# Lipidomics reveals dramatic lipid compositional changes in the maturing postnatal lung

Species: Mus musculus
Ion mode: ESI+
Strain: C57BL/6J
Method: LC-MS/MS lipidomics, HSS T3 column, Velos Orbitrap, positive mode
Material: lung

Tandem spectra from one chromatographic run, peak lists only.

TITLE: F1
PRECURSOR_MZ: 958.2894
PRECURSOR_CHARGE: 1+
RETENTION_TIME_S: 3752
  184.0717 26
  189.7971 8
  237.0773 100
  238.0786 61
  239.0741 85
  240.0736 29
  241.0726 11
  313.0923 8
  441.9944 8
  708.5728 8
//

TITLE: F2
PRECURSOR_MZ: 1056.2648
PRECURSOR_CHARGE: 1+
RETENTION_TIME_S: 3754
  266.9452 26
  341.0095 36
  355.0249 100
  356.0997 41
  371.0862 72
  372.1677 25
  429.1074 29
  430.1075 24
  445.1591 45
  446.1924 42
//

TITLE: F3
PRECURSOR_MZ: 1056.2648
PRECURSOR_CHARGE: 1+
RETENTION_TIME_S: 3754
  250.8866 11
  266.9632 22
  280.9580 27
  340.9701 50
  355.0110 100
  371.0381 72
  429.1017 52
  445.0872 65
  503.1532 12
  519.1913 15
//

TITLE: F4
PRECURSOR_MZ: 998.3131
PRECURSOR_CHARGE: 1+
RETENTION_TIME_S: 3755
  355.0679 6
  372.2913 10
  446.8151 6
  503.3372 9
  814.7837 54
  815.8270 100
  816.8502 11
  964.8733 6
  980.0491 6
  980.7754 8
//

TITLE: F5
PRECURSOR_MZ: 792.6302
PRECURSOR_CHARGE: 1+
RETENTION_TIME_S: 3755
  184.0719 100
  185.0754 22
  186.0761 11
//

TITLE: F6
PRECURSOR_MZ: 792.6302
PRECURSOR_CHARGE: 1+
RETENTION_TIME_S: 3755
  183.9795 100
  184.9558 28
  185.9483 17
  493.4757 13
  607.5858 23
  612.7556 5
  651.5422 80
  775.6572 11
//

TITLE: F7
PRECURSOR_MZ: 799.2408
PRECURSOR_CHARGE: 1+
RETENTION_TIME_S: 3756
  184.0183 100
  184.9387 7
  657.7024 16
  658.6941 18
  739.5667 43
  740.6592 14
  770.5664 4
  781.7518 15
//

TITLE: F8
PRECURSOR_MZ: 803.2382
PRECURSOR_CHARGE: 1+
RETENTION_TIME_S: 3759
  184.0052 100
  185.0348 11
  640.9032 9
  661.5984 12
  662.6770 8
  678.6805 9
  679.6224 6
  744.6154 12
  784.5992 9
  785.6685 7
//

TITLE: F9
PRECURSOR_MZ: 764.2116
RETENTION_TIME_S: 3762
  149.0437 13
  184.0719 100
  185.0752 16
  283.0460 14
  301.0572 25
  302.0578 14
  361.0247 13
  362.0235 10
  363.0220 11
  419.0291 13
//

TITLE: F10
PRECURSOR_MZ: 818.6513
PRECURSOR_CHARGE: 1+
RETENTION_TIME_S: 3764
  184.0719 100
  185.0756 23
  186.0762 11
//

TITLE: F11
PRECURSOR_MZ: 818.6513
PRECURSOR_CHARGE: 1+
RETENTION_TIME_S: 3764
  184.0395 100
  185.0616 32
  186.0292 14
  563.1840 4
  633.6718 14
  759.4310 4
  800.8557 10
  802.0833 5
//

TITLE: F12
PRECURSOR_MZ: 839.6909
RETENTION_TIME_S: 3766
  183.9859 100
  654.5553 7
  656.6693 8
  698.6404 5
  779.6404 12
  780.5973 88
  821.7308 27
//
